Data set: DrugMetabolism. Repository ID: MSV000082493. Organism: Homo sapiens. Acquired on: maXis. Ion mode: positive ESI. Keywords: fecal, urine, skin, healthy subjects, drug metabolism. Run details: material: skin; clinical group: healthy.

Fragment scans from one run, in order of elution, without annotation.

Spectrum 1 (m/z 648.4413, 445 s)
87.0370 4
99.0748 5
108.0795 6
115.0697 4
117.0868 15
137.1028 5
175.1286 10
204.1541 5
337.1044 92
338.1104 8
349.2553 4
505.3404 4
621.4193 4
648.4423 100

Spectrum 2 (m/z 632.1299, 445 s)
79.0580 10
81.0248 23
87.0371 24
99.0743 57
108.0798 87
115.0702 32
117.0856 100
137.1029 56
157.1182 24
166.1251 34
175.1285 61
176.1279 9
185.1118 13
186.1227 36
195.1449 31
195.8025 40
204.1518 23
206.1362 16
214.1372 12
215.1469 49
224.1655 13
233.1749 46
234.8317 10
244.1650 20
273.1890 21
279.1963 11
291.2155 15
302.2032 17
331.2068 9
389.2499 28
447.2903 37
505.3356 37
506.3368 19
563.3728 31
621.4142 16
622.4195 10

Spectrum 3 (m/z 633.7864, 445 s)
79.0591 12
81.0241 20
87.0385 31
99.0742 32
101.0925 30
108.0803 85
115.0696 20
117.0863 100
137.1022 45
157.1001 20
157.1189 40
166.1231 41
175.1296 71
177.1172 15
186.1210 26
195.1451 37
195.8019 46
196.1405 10
204.1527 13
206.1369 10
214.1332 18
215.1444 37
215.8159 11
224.1655 19
233.1718 50
234.8333 13
235.1626 12
244.1612 24
273.1837 24
279.1942 11
291.2128 15
389.2523 25
447.2907 45
505.3339 34
563.3742 21
621.4165 22

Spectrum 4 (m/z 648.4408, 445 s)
81.0223 2
108.0802 3
117.0862 4
137.1033 4
166.1239 5
175.1312 5
233.1734 4
267.1764 5
337.1029 60
338.1068 10
389.2484 4
447.2838 3
563.3749 3
648.4419 100

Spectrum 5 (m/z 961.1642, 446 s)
99.0760 1
175.1256 1
244.1659 1
273.1905 1
447.2905 1
563.3704 1
621.4310 1
679.4541 1
795.5508 1
796.5583 1
958.1875 3
958.6874 2
959.1874 2
959.5012 1
959.5463 1
961.1653 100

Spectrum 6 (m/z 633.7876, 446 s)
81.0238 22
87.0382 21
99.0752 25
101.0901 24
108.0814 100
115.0701 18
117.0864 68
137.1026 58
157.0971 15
157.1183 31
166.1237 44
175.1301 63
186.1213 31
195.1459 35
195.8012 28
196.1362 14
204.1479 17
206.1395 16
214.1332 15
215.1487 59
224.1678 24
233.1730 40
234.1755 14
244.1650 34
253.8430 22
273.1870 19
291.2137 16
298.8775 12
302.2052 12
331.2080 11
331.2311 14
389.2482 33
447.2958 42
505.3360 39
563.3744 23
621.4167 20

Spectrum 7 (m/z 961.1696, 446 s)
273.1825 1
505.3302 1
679.4557 1
680.4801 1
737.5047 1
795.5339 1
853.5768 1
854.5851 1
911.6342 1
958.1829 2
958.6945 4
959.2082 2
959.6577 2
961.1674 100

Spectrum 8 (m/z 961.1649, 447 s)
387.2307 1
389.2514 1
447.2903 1
505.3429 1
563.3735 1
621.4250 1
679.4597 1
737.5240 1
958.1871 3
958.6962 2
959.1992 1
961.1655 100

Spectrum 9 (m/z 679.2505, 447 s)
337.1041 58
338.1006 7
365.1363 100
366.1430 23

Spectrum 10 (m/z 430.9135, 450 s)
90.9701 38
158.9621 35
226.9481 100
227.9522 7
294.9374 13
365.1402 10

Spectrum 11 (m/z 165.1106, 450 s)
83.0511 8
107.0362 5
110.0796 3
122.0803 9
123.0693 3
123.0844 4
124.0793 15
125.0776 6
134.0625 4
138.0881 4
145.9498 5
147.0911 5
148.0795 7
149.0817 5
165.1092 100

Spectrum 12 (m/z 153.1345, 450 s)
110.0524 2
111.0570 3
111.0869 2
126.1104 2
135.0253 2
153.1347 100

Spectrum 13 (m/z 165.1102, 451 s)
83.0539 5
84.9523 11
105.0297 9
106.0571 16
119.9705 6
123.0721 7
123.0912 7
124.0874 11
145.9549 5
147.0866 26
148.0830 22
156.9298 7
165.1104 100

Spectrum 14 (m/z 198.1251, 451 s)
91.0494 63
102.9417 4
105.0271 4
106.0605 15
120.9454 4
128.9443 6
132.9480 5
142.9465 5
155.1146 4
155.9707 11
156.0546 6
158.9574 5
160.0975 4
165.0206 5
165.0629 6
174.9714 5
181.1032 19
182.0504 7
192.9164 4
198.1241 100

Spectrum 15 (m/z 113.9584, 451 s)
89.9944 3
90.9418 49
99.9997 3
100.9365 10
108.9534 8
113.9590 100

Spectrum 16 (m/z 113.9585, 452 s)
90.9417 50
98.9981 4
100.9370 13
108.9527 13
113.9584 100

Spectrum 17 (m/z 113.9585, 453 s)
90.9416 56
100.9377 15
108.9533 11
113.9587 100

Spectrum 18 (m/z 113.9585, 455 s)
90.9415 53
100.9368 13
108.9527 15
113.9587 100

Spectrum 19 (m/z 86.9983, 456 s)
77.9888 6
86.9980 100

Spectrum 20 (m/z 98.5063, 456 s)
77.9918 23
78.9916 8
86.9979 61
87.9970 8
88.9956 6
89.9328 5
90.9415 14
96.0031 100
97.0021 13

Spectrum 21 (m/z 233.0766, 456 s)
99.9800 4
100.9712 7
105.0256 10
106.0312 6
133.9236 4
144.9572 5
145.0121 5
149.9349 5
150.9845 4
152.9295 4
154.9837 3
160.9890 3
164.9823 3
166.1244 3
167.9477 3
178.9996 17
185.9246 5
190.9459 5
190.9682 6
191.0395 5
191.9682 3
192.9093 3
192.9804 4
197.0100 12
198.0108 6
200.0595 5
208.9706 3
209.0574 5
210.0670 4
212.0049 4
215.8657 4
217.0114 4
226.9557 5
227.9317 4
227.9658 5
233.0789 100

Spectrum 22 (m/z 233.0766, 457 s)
97.0905 6
105.0400 5
113.9383 4
155.9751 6
160.9880 4
163.0702 3
164.9871 11
167.9473 5
177.0601 3
178.9158 4
179.0026 14
191.9684 3
195.0179 5
197.0292 6
210.9506 3
211.9109 4
211.9388 8
218.0695 7
222.9321 3
226.8551 3
226.9968 4
228.9610 4
233.0782 100

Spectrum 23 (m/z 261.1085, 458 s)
84.9525 3
90.8953 3
105.0290 10
125.9559 7
169.9789 5
174.8908 5
178.8874 3
179.8735 3
186.0329 6
201.9775 4
210.8811 4
219.9319 3
226.8553 4
228.9657 6
229.8869 3
237.8688 4
253.0035 3
258.9844 4
261.1067 100
